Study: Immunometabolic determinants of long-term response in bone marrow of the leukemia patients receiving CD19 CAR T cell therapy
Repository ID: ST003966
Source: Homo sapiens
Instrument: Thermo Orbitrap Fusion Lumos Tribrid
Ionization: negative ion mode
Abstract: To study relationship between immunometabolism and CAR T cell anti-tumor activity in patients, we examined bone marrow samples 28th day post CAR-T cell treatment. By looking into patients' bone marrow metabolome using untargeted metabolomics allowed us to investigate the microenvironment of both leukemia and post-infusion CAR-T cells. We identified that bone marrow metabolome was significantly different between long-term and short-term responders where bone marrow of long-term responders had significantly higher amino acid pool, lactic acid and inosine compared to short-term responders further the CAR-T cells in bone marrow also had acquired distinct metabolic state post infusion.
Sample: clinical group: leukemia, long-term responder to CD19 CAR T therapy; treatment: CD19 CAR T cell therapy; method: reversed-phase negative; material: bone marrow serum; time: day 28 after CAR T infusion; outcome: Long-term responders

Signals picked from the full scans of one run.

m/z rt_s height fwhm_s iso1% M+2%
339.0255 535 4.2e5 38 - -
365.0237 536 7.6e5 64 - -
306.9825 536 4.6e5 13 - -
178.2973 536 4.3e5 5 - -
293.0223 536 3.1e5 32 - -
530.3019 536 2.1e5 5 - -
564.3308 536 2.0e5 5 - -
549.0387 536 2.0e5 3 - -
338.9886 536 1.1e6 22 - -
498.2898 536 1.1e6 5 42 -
179.0714 536 7.0e5 3 - -
285.2070 536 3.4e5 4 - -
471.2601 537 6.4e5 3 - -
328.9861 538 4.1e5 30 - -
363.0449 538 2.0e5 5 - -
557.0458 538 1.8e5 7 - -
325.0099 538 1.1e6 25 - -
279.1580 538 5.8e5 2 - -
298.9762 538 4.6e5 9 - -
514.2845 538 3.8e5 4 - -
251.0117 539 4.3e5 46 - -
429.1957 539 2.6e5 3 - -
327.0076 539 6.5e5 57 - -
311.0134 539 6.5e5 66 - -
647.3419 539 4.3e5 2 - -
373.0297 539 3.3e5 28 - -
497.0443 539 2.3e5 16 - -
309.1017 540 3.6e5 4 - -
325.0291 540 3.0e5 47 - -
269.1757 541 7.5e5 2 - -
311.2230 541 6.3e5 2 - -
361.0294 541 3.9e5 40 - -
567.0291 541 2.1e5 7 - -
298.9944 541 1.1e6 9 - -
337.0099 541 1.1e6 40 - -
495.2603 541 6.4e5 4 - -
369.0354 542 7.9e5 50 - -
235.0001 542 5.4e5 59 - -
417.0368 542 4.7e5 61 - -
263.0119 542 4.6e5 84 - -
366.9832 542 3.5e5 31 - -
612.3842 542 2.8e5 8 - -
549.2688 542 9.2e5 2 - -
393.0170 542 7.6e5 68 - -
334.9772 542 4.5e5 17 - -
283.1913 542 4.2e5 9 - -
187.1340 542 2.8e5 6 - -
491.0540 542 2.6e5 23 - -
571.0227 542 2.4e5 17 - -
335.0137 543 8.6e5 57 - -
232.9843 543 7.9e5 10 - -
359.0139 543 7.2e5 39 - -
299.0130 543 6.3e5 48 - -
439.0396 543 4.2e5 58 - -
569.3648 543 2.4e5 29 - -
204.9894 544 9.2e5 44 - -
312.9920 544 7.4e5 48 - -
379.0199 544 6.8e5 54 - -
344.9793 544 3.3e5 5 - -
423.0464 544 2.2e5 4 - -
317.0039 544 9.5e5 46 - -
395.2441 544 9.1e5 2 - -
281.1757 544 8.2e5 3 - -
331.0212 544 4.5e5 133 - -
270.9814 544 3.8e5 39 - -
327.0256 544 3.7e5 42 - -
285.2070 544 3.4e5 4 - -
383.0511 544 3.1e5 32 - -
399.0262 545 7.4e5 51 - -
464.3149 545 4.8e5 21 - -
381.0353 545 4.5e5 49 - -
325.1845 545 4.1e5 103 - -
478.1986 545 8.4e5 2 - -
350.9888 545 8.2e5 40 - -
178.2954 545 5.6e5 13 - -
370.9948 546 1.1e6 34 - -
407.0332 546 4.0e5 65 - -
243.0062 546 3.1e5 76 - -
443.0528 546 2.8e5 21 - -
583.0228 546 2.7e5 12 - -
375.0070 546 1.0e6 35 - -
330.9825 546 4.4e5 32 - -
359.0329 546 3.3e5 48 - -
411.0463 546 3.2e5 48 - -
248.9793 546 2.6e5 10 - -
231.0052 547 6.4e5 44 - -
216.9894 547 4.9e5 53 - -
356.9790 547 4.7e5 24 - -
371.0323 547 3.6e5 39 - -
491.0533 547 2.6e5 13 - -
595.0233 547 2.3e5 11 - -
305.1760 548 1.1e6 2 - -
236.9958 548 7.4e5 48 - -
457.0304 548 6.6e5 51 - -
392.9801 548 4.0e5 31 - -
393.0358 548 3.3e5 31 - -
535.0417 548 2.3e5 17 - -
524.3361 548 1.1e6 20 - -
195.1390 548 8.5e5 3 - -
403.0386 548 3.1e5 27 - -
